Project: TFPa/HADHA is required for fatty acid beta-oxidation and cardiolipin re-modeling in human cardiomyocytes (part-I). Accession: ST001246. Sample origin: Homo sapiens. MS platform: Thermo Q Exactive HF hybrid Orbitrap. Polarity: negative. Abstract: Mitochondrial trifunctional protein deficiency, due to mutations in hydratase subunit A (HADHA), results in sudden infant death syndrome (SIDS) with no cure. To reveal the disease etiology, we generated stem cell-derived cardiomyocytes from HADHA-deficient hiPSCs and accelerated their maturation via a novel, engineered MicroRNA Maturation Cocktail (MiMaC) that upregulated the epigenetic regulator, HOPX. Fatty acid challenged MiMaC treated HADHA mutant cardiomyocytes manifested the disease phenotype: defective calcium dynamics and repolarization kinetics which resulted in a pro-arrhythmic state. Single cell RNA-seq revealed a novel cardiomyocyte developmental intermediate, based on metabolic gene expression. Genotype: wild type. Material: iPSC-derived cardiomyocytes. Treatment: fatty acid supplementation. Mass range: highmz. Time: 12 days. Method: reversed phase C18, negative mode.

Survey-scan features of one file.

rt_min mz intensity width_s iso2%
8.81 1548.9091 1.7e4 5 -
8.81 1676.8779 1.6e4 2 -
8.82 1549.9658 9.1e4 5 -
8.82 1534.9361 9.0e4 6 -
8.82 1637.9910 8.9e4 7 -
8.82 1578.9666 6.1e4 7 -
8.82 1613.9374 5.6e4 6 -
8.82 1490.9477 3.8e4 6 -
8.82 1625.9776 3.7e4 4 -
8.82 1538.9774 3.6e4 5 -
8.82 1574.9077 3.6e4 5 -
8.82 1572.9554 2.9e4 5 -
8.82 1601.0098 2.5e4 5 -
8.82 1544.9744 2.2e4 3 -
8.82 1665.9954 2.1e4 1 -
8.82 1593.9159 2.0e4 3 -
8.82 1540.9778 1.7e4 1 -
8.82 1673.9004 1.5e4 4 -
8.82 1610.9535 1.4e4 3 -
8.82 1570.9473 1.3e4 1 -
8.82 1699.9392 3.0e4 4 -
8.82 1656.9466 2.4e4 7 -
8.82 1736.9588 1.5e4 3 -
8.82 1692.9576 1.4e4 5 -
8.82 1526.9167 1.4e4 3 -
8.83 1591.8871 3.9e4 6 -
8.83 1573.9058 2.9e4 5 -
8.83 1571.9529 2.7e4 5 -
8.83 1609.9558 2.0e4 4 -
8.83 1629.9244 1.6e4 1 -
8.83 1638.9967 8.4e4 6 -
8.83 1623.9686 6.7e4 6 -
8.83 1535.9420 5.4e4 6 -
8.83 1451.7822 5.3e4 5 -
8.83 1452.2107 5.1e4 6 -
8.83 1489.9429 4.4e4 5 -
8.83 1631.9717 4.3e4 7 -
8.83 1554.9304 3.7e4 6 -
8.83 1633.9684 3.6e4 6 -
8.83 1654.9564 3.1e4 3 -
8.83 1705.9755 2.8e4 5 -
8.83 1695.9475 2.8e4 5 -
8.83 1222.9124 2.5e4 6 -
8.83 1719.9803 2.4e4 6 -
8.83 1453.7888 2.1e4 6 -
8.83 1700.9283 2.1e4 4 -
8.83 1674.8780 2.1e4 1 -
8.83 1452.2721 1.9e4 4 -
8.83 1707.9602 1.6e4 2 -
8.83 1424.9665 1.5e4 2 -
8.83 1743.9513 1.7e4 4 -
8.84 1684.9499 1.4e4 2 -
8.84 1615.9277 5.8e4 6 -
8.84 1632.9733 4.5e4 6 -
8.84 1653.9530 3.2e4 1 -
8.84 1651.9898 3.1e4 5 -
8.84 1594.9365 2.0e4 5 -
8.84 1720.9837 1.7e4 2 -
8.84 1713.9603 1.7e4 2 -
8.84 1451.7218 1.6e4 5 -
8.84 1577.9753 8.5e4 6 -
8.84 1639.9638 7.5e4 6 -
8.84 1643.9404 6.5e4 6 -
8.84 1551.9611 4.8e4 5 -
8.84 1659.9888 4.4e4 6 -
8.84 1453.2166 3.9e4 4 -
8.84 1552.9361 3.5e4 6 -
8.84 1706.9734 3.1e4 6 -
8.84 1655.9481 2.8e4 6 -
8.84 1660.9720 2.7e4 8 -
8.84 1697.9307 2.6e4 3 -
8.84 1223.9135 2.4e4 5 -
8.84 1739.9654 2.1e4 4 -
8.84 1485.0087 2.1e4 2 -
8.84 1621.9532 1.5e4 1 -
8.84 1766.9494 1.5e4 2 -
8.85 1564.9971 5.8e4 5 -
8.85 1515.9609 5.4e4 6 61
8.85 1587.9809 4.3e4 6 -
8.85 1605.9822 3.9e4 6 -
8.85 1539.9858 3.7e4 5 -
8.85 1634.9522 3.5e4 3 81
8.85 1252.9619 2.6e4 2 -
8.85 1779.9536 1.6e4 5 -
8.85 1780.9280 1.5e4 1 -
8.86 1641.9565 7.1e4 6 -
8.86 1644.9426 4.8e4 6 43
8.86 1597.9681 3.9e4 5 -
8.86 1652.9818 2.4e4 3 -
8.86 1698.9298 2.3e4 6 -
8.86 1601.9248 2.0e4 2 -
8.86 1675.8833 2.0e4 2 -
8.86 1745.9892 1.9e4 1 -
8.86 1620.9344 1.8e4 3 -
8.86 1717.9589 1.8e4 4 -
8.86 1742.9620 1.7e4 3 -
8.86 1627.9432 1.6e4 2 -
8.86 1666.9823 5.6e4 5 -
8.86 1478.8383 2.8e4 2 -
8.86 1683.9546 1.8e4 5 -
8.86 1561.9576 8.2e4 6 -
8.86 1604.9839 6.4e4 6 -
8.86 1657.9879 5.8e4 5 -
8.86 1478.7948 4.9e4 5 -
8.86 1679.9706 3.5e4 7 -
8.86 1722.9628 2.9e4 5 -
8.86 1565.9981 2.5e4 5 -
8.86 1731.9900 2.3e4 5 -
8.86 1671.9512 2.2e4 3 -
8.86 1595.9593 2.1e4 2 -
8.86 1484.4791 2.0e4 3 -
8.87 1649.9856 6.6e4 5 -
8.87 1685.9841 3.5e4 4 -
8.87 1725.9598 3.0e4 5 -
8.87 1724.9339 2.6e4 2 -
8.87 1701.8991 2.3e4 6 -
8.87 1748.9720 2.1e4 5 -
8.87 1570.9898 2.0e4 4 -
8.87 1714.9758 1.8e4 2 -
8.87 1479.2962 1.7e4 4 -
8.87 1738.9342 1.7e4 4 -
8.87 1769.9712 1.4e4 4 -
8.87 1675.9873 1.6e4 3 -
8.87 1603.9821 7.4e4 5 -
8.87 1642.9364 6.3e4 6 -
8.87 1658.9934 5.3e4 6 -
8.87 1478.2328 5.0e4 5 -
8.87 1479.1918 4.4e4 5 -
8.87 1588.9969 3.5e4 5 44
8.87 1668.9729 3.0e4 6 -
8.87 1670.9567 2.9e4 5 -
8.87 1626.0124 2.7e4 4 -
8.87 1595.9860 1.5e4 3 -
8.87 1224.9165 1.5e4 3 -
8.87 1734.9664 1.4e4 1 -
8.87 1514.9678 1.4e4 1 -
8.88 1563.9915 7.7e4 5 -
8.88 1484.0191 3.7e4 6 -
8.88 1548.9952 2.5e4 5 -
8.88 1601.9930 2.5e4 3 -
8.88 1682.9583 2.5e4 6 -
8.88 1599.9197 2.4e4 6 -
8.88 1278.9786 1.8e4 4 62
8.88 1672.9548 1.6e4 6 -
8.88 1753.9582 1.3e4 3 -
8.88 1726.9525 1.7e4 3 -
8.89 1610.0147 4.0e4 5 -
8.89 1669.9571 2.9e4 6 -
8.89 1547.9944 2.5e4 6 -
8.89 1509.0436 2.0e4 3 -
8.89 1747.9784 1.8e4 2 -
8.89 1700.9030 1.6e4 1 -
8.89 1414.9857 1.6e4 4 -
8.89 1478.8400 1.9e4 2 -
8.89 1671.9658 1.7e4 3 -
8.90 1610.9937 5.6e4 5 40
8.90 1666.0114 4.9e4 5 -
8.90 1593.9993 2.5e4 3 -
8.90 1683.9914 2.5e4 2 -
8.90 1608.0176 6.9e4 5 -
8.90 1433.9870 6.5e4 5 64
8.90 1603.0010 2.4e4 3 -
8.90 1629.9933 1.9e4 5 -
8.90 1724.9460 1.9e4 2 -
8.90 1687.9735 1.8e4 1 -
8.90 1676.9974 1.7e4 1 -
8.90 1693.9994 1.4e4 2 -
8.90 1413.9804 1.4e4 4 -
8.90 1665.9937 3.4e4 3 -
8.90 1457.9800 1.5e4 3 -
8.91 1690.0097 1.7e4 5 -
8.91 1620.9443 1.6e4 4 -
8.95 1440.0001 1.5e4 7 -
8.96 1486.0203 3.2e4 5 47
8.96 1618.4074 1.8e4 3 106
8.96 1607.3772 1.6e4 3 -
8.96 1460.0037 8.8e4 8 58
8.96 1634.3958 2.7e4 3 -
8.97 1481.9861 2.8e4 3 -
8.99 1409.9896 2.2e4 5 -
8.99 1466.0174 1.8e4 5 52
9.05 1554.0417 1.3e4 3 -
9.05 1531.0493 7.1e4 7 -
9.05 1552.0315 2.6e4 6 -
9.07 1530.0456 8.4e4 7 -
9.07 1437.0085 3.2e4 7 -
9.08 1375.9673 4.2e4 6 35
9.08 1553.0340 2.4e4 6 -
9.10 1423.9653 7.0e4 6 -
9.10 1438.0157 2.1e4 9 -
9.10 1397.9487 1.5e4 6 -
9.10 1532.9819 2.4e4 4 -
9.11 1507.9380 2.9e4 5 92
9.12 1531.9646 2.2e4 5 -
9.13 1615.9590 1.7e4 5 -
9.13 1539.9931 2.0e4 6 -
9.13 1536.9564 2.6e4 6 -
9.13 1641.0152 2.0e4 5 -
9.13 1616.9602 1.5e4 5 -
9.14 1558.0016 6.0e4 5 -
9.14 1551.9883 1.8e4 4 -
9.15 1533.9555 5.9e4 6 86
9.15 1561.9742 5.5e4 7 -
9.15 1579.9829 3.0e4 7 -
9.15 1497.9774 3.0e4 6 -
9.15 1543.9838 2.3e4 6 46
9.15 1538.9890 2.3e4 5 -
9.15 1640.0113 2.2e4 5 -
9.15 1642.9818 1.9e4 6 -
9.15 1618.9347 1.8e4 7 -
9.15 1625.9869 1.3e4 6 -
9.15 1552.9867 1.6e4 4 -
9.16 1580.9830 1.9e4 6 -
9.16 1579.0069 1.4e4 6 -
9.17 1559.9779 6.2e4 6 -
9.17 1584.0185 5.0e4 5 -
9.17 1562.9750 3.4e4 6 -
9.17 1523.9940 1.9e4 5 -
9.17 1641.9831 1.8e4 5 -
9.17 1578.0050 1.8e4 5 -
9.17 1570.0024 1.6e4 5 52
9.17 1606.0014 1.5e4 5 -
9.17 1666.0213 1.6e4 6 -
9.19 1586.0067 3.8e4 6 95
9.19 1643.9787 1.5e4 6 -
9.20 1610.0366 1.9e4 5 -
9.21 1614.0096 1.3e4 6 -
9.21 1611.0392 1.5e4 5 -
9.27 1463.0239 2.4e4 5 62
9.27 1683.3960 2.1e4 3 97
9.27 1708.4158 1.5e4 4 -
9.32 1488.0357 1.5e4 4 -
9.37 1532.0614 1.3e4 12 -
9.38 1425.9816 6.8e4 6 55
9.38 1377.9834 4.7e4 5 62
9.38 1399.9653 1.7e4 4 57
9.42 1451.9969 8.5e4 6 -
9.45 1536.9757 1.6e4 5 -
9.47 1478.0122 8.8e4 7 -
9.47 1505.0317 3.4e4 6 -
9.47 1535.9736 1.4e4 6 -
9.48 1504.0282 4.7e4 6 -
9.49 1485.0557 1.4e4 5 -
9.53 1508.0619 4.4e4 5 41
9.53 1785.4342 2.0e4 3 -
9.53 1530.0436 1.7e4 5 53
9.53 1783.4352 1.5e4 3 -
9.53 1758.4149 1.4e4 3 -
9.55 1786.4343 1.6e4 3 -
9.55 1759.4137 1.4e4 3 -
9.55 1784.4347 2.0e4 3 -
9.75 1432.0301 3.1e4 5 38
9.79 1459.0497 2.2e4 6 -
9.79 1484.0609 1.3e4 6 -
9.80 1458.0459 2.7e4 6 -
10.06 1408.0293 2.1e4 6 -
10.72 1216.0515 1.4e4 4 -
11.11 1338.9989 1.3e4 16 -
11.11 1222.9142 7.7e4 15 63
11.11 1249.9364 2.4e4 15 -
11.11 1294.9527 1.9e4 20 74
11.44 1372.1409 4.2e4 9 -
11.44 1250.9401 1.9e4 11 -
11.48 1337.0002 1.7e4 10 -
11.50 1337.9987 1.7e4 10 -
11.80 1446.1832 1.3e4 3 36
11.96 1470.1825 2.9e4 2 -
11.96 1496.2094 1.7e4 1 -
11.97 1471.1846 3.3e4 2 25
11.97 1497.2090 1.5e4 2 -
11.98 1457.2876 1.4e4 4 -
11.98 1215.8588 1.4e4 16 -
11.98 1233.8616 1.5e4 6 83
11.99 1306.9105 1.8e4 14 -
12.00 1216.8552 2.1e4 18 -
12.00 1262.8913 1.3e4 12 -
12.03 1258.8918 3.3e4 11 102
12.05 1236.1043 2.7e4 2 47
12.06 1355.9165 1.4e4 11 -
12.07 1544.1938 1.4e4 1 -
12.07 1252.9050 3.4e4 10 67
12.07 1516.6426 2.2e4 11 70
12.07 1372.9461 2.1e4 14 -
12.07 1305.9113 1.8e4 17 -
12.08 1503.2100 1.9e4 3 -
12.08 1502.6267 1.6e4 7 -
12.08 1546.1969 1.6e4 2 -
12.08 1313.9370 1.6e4 10 -
12.08 1265.8518 1.5e4 4 -
12.08 1298.9461 1.3e4 9 -
12.08 1493.0977 1.3e4 1 -
12.09 1282.8775 4.1e4 15 -
12.09 1259.1323 2.5e4 2 -
12.09 1268.8871 1.6e4 3 -
12.10 1258.1266 2.3e4 2 -
12.10 1545.1945 1.5e4 1 -
12.10 1374.9722 1.5e4 10 -
12.11 1284.0803 2.7e4 4 -
12.11 1330.9340 1.7e4 5 -
12.11 1371.9478 1.7e4 16 -
12.14 1283.1273 8.0e4 2 -
12.14 1339.9984 5.1e4 13 -
12.14 1558.6897 4.8e4 10 -
12.14 1308.9008 3.3e4 16 -
12.14 1266.9245 3.0e4 8 -
12.14 1268.9027 2.4e4 2 -
12.14 1530.6584 2.2e4 11 -
12.14 1383.0021 2.1e4 15 -
12.14 1397.9610 2.1e4 7 -
12.14 1288.9082 1.9e4 14 -
12.14 1255.2747 1.7e4 1 -
12.14 1224.2610 1.6e4 5 -
12.14 1565.2102 1.5e4 2 -
12.14 1334.0934 1.4e4 4 -
12.14 1547.6827 1.3e4 6 -
12.14 1425.0283 1.3e4 1 -
12.15 1308.1528 2.5e4 1 -
12.15 1284.1314 2.2e4 1 -
12.15 1399.9745 1.4e4 4 -
12.15 1270.8919 1.7e4 9 -
12.15 1358.9613 1.3e4 10 -
12.15 1313.1139 1.4e4 4 -
12.16 1375.1471 4.7e4 8 -
12.16 1310.9219 2.3e4 8 -
12.16 1267.9244 2.3e4 8 -
12.16 1383.9982 1.9e4 9 -
12.16 1670.1946 1.5e4 1 -
12.16 1246.2338 1.4e4 3 -
12.16 1532.6643 1.4e4 7 -
12.16 1325.0425 1.3e4 12 -
12.16 1317.0141 7.5e4 14 -
12.16 1390.0499 6.7e4 18 -
12.16 1283.9054 6.2e4 15 -
12.16 1559.6929 5.7e4 10 -
12.16 1260.0584 5.6e4 16 -
12.16 1286.9153 4.8e4 14 -
12.16 1241.8688 4.4e4 8 101
12.16 1544.6742 3.7e4 9 74
12.16 1226.9415 3.7e4 18 -
12.16 1307.9689 3.6e4 9 83
12.16 1233.9845 3.6e4 15 36
12.16 1307.9000 3.4e4 11 -
12.16 1321.9673 3.3e4 14 -
12.16 1265.9190 3.1e4 4 -
12.16 1537.1796 2.9e4 8 -
12.16 1572.7043 2.7e4 9 -
12.16 1241.0407 2.6e4 2 -
12.16 1398.0329 2.5e4 2 -
12.16 1268.8863 2.3e4 4 -
12.16 1210.2443 2.1e4 5 -
12.16 1277.9916 2.0e4 10 -
12.16 1479.9895 2.0e4 60 -
12.16 1355.9855 1.9e4 4 -
12.16 1266.8531 1.9e4 2 -
12.16 1293.9421 1.8e4 15 -
12.16 1447.1648 1.8e4 6 -
12.16 1506.1712 1.8e4 4 -
12.16 1398.9636 1.7e4 2 -
12.16 1353.1299 1.7e4 5 -
12.16 1425.1220 1.7e4 6 -
12.16 1276.9653 1.7e4 2 -
12.16 1331.9394 1.4e4 10 -
12.16 1555.1136 1.4e4 4 -
12.17 1278.9244 2.1e4 14 -
12.17 1341.0101 1.9e4 10 -
12.17 1463.1644 1.7e4 3 -
12.17 1373.9697 1.6e4 6 -
12.18 1352.1301 1.8e4 4 -
12.18 1514.1026 1.4e4 10 -
12.18 1211.9255 1.4e4 7 -
12.18 1610.2142 1.4e4 17 -
12.19 1375.9764 2.0e4 14 -
12.19 1437.1198 1.9e4 6 -
12.19 1540.1969 1.8e4 4 -
12.19 1535.3020 1.4e4 2 -
12.19 1376.1365 1.4e4 5 -
12.19 1800.4903 1.4e4 6 -
12.19 1237.9430 1.3e4 7 -
12.19 1388.0474 7.9e4 17 -
12.19 1316.0143 7.2e4 14 -
12.19 1453.1477 3.5e4 8 -
12.19 1363.0200 3.5e4 15 -
12.19 1311.9369 2.8e4 10 -
12.19 1467.0673 2.7e4 14 -
12.19 1418.1485 2.6e4 18 -
12.19 1503.1405 2.5e4 12 -
12.19 1564.2054 2.4e4 18 -
12.19 1252.2914 1.9e4 7 -
12.19 1598.1563 1.9e4 14 -
12.19 1465.0464 1.8e4 7 -
12.19 1296.3235 1.6e4 9 -
12.19 1399.0318 1.5e4 3 -
12.19 1353.9921 1.5e4 13 -
12.19 1485.1000 1.4e4 4 -
12.19 1267.3103 1.5e4 4 -
12.20 1351.9928 1.8e4 12 -
12.20 1574.7104 2.0e4 10 -
12.20 1396.9610 1.7e4 6 -
12.20 1297.3204 1.5e4 5 -
12.20 1493.0860 1.5e4 12 -
